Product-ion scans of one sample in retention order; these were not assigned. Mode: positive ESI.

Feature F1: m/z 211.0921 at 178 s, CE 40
strong (>30%): 68.9823 70.0652 86.9931 128.0188 147.0493
medium (5-30%): 105.0028 110.0074 165.0609

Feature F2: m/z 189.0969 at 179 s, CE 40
strong (>30%): 68.9826 86.9931 105.0035 147.0505
medium (5-30%): 69.9833 87.9938 106.0043 119.0684 145.0842 146.0599 165.0624
weak (<5%): 118.0648 123.0132 129.0395 148.0515 171.0625

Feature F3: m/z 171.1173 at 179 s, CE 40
strong (>30%): 69.9834 70.9801 87.9940 88.9904 106.0044 107.0008 125.1121 129.0204
medium (5-30%): 68.9827 83.0153 84.0115 86.9932 101.0252 102.0224 105.0036 111.0106 112.0058 124.1061 126.1161 128.0192 130.0168 148.0516 149.0488
weak (<5%): 82.0141 109.1017 124.0156 125.0120 171.1179

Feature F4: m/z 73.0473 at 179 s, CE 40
strong (>30%): 55.0547 62.0243 71.0295 73.0472
medium (5-30%): 56.0501 61.0109 71.5302
weak (<5%): 56.0580 62.5248 62.9903

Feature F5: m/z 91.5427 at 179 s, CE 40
strong (>30%): 65.0390 73.0473
medium (5-30%): 56.9654 62.0241 66.0215 71.0295 72.9374 74.0468 82.0141

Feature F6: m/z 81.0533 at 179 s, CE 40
strong (>30%): 79.0546 81.0531
medium (5-30%): 53.0392 56.9652 71.0294
weak (<5%): 53.0027 65.0392 66.0468

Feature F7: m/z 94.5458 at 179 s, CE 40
strong (>30%): 62.0243 71.0295
medium (5-30%): 63.0229 72.0283 82.0142
weak (<5%): 67.0547 80.0348

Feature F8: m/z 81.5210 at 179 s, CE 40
strong (>30%): 62.0243 71.0295
medium (5-30%): 79.0546

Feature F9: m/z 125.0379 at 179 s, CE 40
strong (>30%): 84.9601
medium (5-30%): 69.0341 84.0118 98.1007 102.0222 105.0683 106.0728 107.0795 108.0452 125.0407
weak (<5%): 104.8620

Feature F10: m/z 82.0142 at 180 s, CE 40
strong (>30%): 62.0243 71.0295
medium (5-30%): 55.0548 82.0141
weak (<5%): 80.0347

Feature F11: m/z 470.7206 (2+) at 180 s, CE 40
strong (>30%): 70.0655 84.0445 86.0969 102.0549 110.0711 156.0768 217.0811
medium (5-30%): 72.0811 84.0808 88.0393 94.6204 129.1021 136.0747 181.0612 245.0771 491.0606

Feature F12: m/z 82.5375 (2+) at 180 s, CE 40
strong (>30%): 62.0243 71.0295
medium (5-30%): 55.0548 62.5250 63.0230 71.5302 72.0282 100.0245
weak (<5%): 80.0350

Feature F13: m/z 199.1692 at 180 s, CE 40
strong (>30%): 154.0415
medium (5-30%): 118.0651 119.0729

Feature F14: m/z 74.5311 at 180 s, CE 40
strong (>30%): 56.0501 57.0340 62.5250 71.5303 72.0284
medium (5-30%): 51.1973 56.9650 58.0294 63.0232 71.0297

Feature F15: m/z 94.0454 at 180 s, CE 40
strong (>30%): 62.0243 71.0295
medium (5-30%): 63.0229 72.0282 82.0139
weak (<5%): 80.0346

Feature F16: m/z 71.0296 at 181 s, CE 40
strong (>30%): 55.0548 71.0295
medium (5-30%): 53.0031 55.0184 57.0581 62.0243

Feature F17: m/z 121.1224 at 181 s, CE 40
strong (>30%): 65.0394 79.0548 80.0488 91.0543 93.0708 104.0580 105.0705

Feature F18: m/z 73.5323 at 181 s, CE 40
strong (>30%): 62.0243 71.0295
medium (5-30%): 55.0548 56.0502 61.0110 71.5302 72.0282
weak (<5%): 56.0582 57.0341 62.5251 63.0232

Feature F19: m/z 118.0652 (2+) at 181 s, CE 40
strong (>30%): 91.0545 118.0651
medium (5-30%): 58.0655 59.0736 72.0813
weak (<5%): 55.0551 58.9539 104.0496

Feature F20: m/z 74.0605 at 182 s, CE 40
strong (>30%): 71.0295 74.0605
medium (5-30%): 62.0243 71.5304 72.0284
weak (<5%): 56.0499 56.9654 57.0340 62.5249 63.0231

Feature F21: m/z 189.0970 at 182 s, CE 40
strong (>30%): 68.9827 86.9931 105.0034 147.0470
medium (5-30%): 69.9834 87.9941 106.0042 119.0685 123.0139 148.0519 165.0601
weak (<5%): 145.0841

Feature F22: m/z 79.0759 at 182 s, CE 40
strong (>30%): 53.0391 63.9982
medium (5-30%): 51.0236 53.0028 56.9654 61.0110 77.0389
weak (<5%): 52.1871 54.4639 76.5510

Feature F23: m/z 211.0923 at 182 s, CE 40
strong (>30%): 62.0295 68.9826 70.0654 82.0140 86.9930 105.0036 110.0091 128.0182 136.1605 147.0491 158.9590

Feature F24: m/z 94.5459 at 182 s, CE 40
strong (>30%): 62.0243 71.0296
medium (5-30%): 63.0230 72.0282 82.0141
weak (<5%): 80.0350

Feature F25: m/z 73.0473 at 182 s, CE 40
strong (>30%): 55.0548 62.0243 71.0296 73.0473
medium (5-30%): 56.0499 61.0110 71.5302
weak (<5%): 62.5249

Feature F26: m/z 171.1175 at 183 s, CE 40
strong (>30%): 69.9835 70.9800 86.9931 87.9940 88.9904 106.0044 107.0009 125.1122 129.0205 130.0169
medium (5-30%): 68.9826 82.0143 83.0152 84.0119 101.0250 102.0214 105.0034 111.0096 112.0061 124.1056 126.1149 128.0196 148.0520 149.0471 171.1171
weak (<5%): 67.0548 72.0450 100.0249 109.1015 125.0113 130.0395 148.0277

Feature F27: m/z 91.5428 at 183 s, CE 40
strong (>30%): 73.0473
medium (5-30%): 56.9652 65.0388 71.0293 72.9377 82.0141
weak (<5%): 51.9463 74.0471

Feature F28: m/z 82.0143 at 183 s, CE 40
strong (>30%): 62.0243 71.0296
medium (5-30%): 55.0548 82.0142
weak (<5%): 80.0349

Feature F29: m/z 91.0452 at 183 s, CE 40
strong (>30%): 56.9654 73.0472
medium (5-30%): 65.0392 71.0295 72.9371 74.0475 79.0182 82.0144
weak (<5%): 62.0240 70.0129 70.9981 80.0361

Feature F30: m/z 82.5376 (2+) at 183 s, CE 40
strong (>30%): 62.0243 71.0295
medium (5-30%): 55.0548 62.5250 63.0230 71.5302 72.0282 100.0245
weak (<5%): 80.0350

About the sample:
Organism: Homo sapiens
Mass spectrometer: Thermo Q Exactive HF-X Orbitrap
Study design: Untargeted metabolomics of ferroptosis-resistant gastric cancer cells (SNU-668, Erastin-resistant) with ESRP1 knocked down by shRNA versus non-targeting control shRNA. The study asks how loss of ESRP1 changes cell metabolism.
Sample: method: positive ion mode; strain: SNU-668 Erastin-resistant; material: gastric cancer cells; genotype: non-targeting control shRNA; chromatography: Reversed phase; ACQUITY UPLC HSS T3 (100 x 2.1 mm, 1.8 µm)
Project: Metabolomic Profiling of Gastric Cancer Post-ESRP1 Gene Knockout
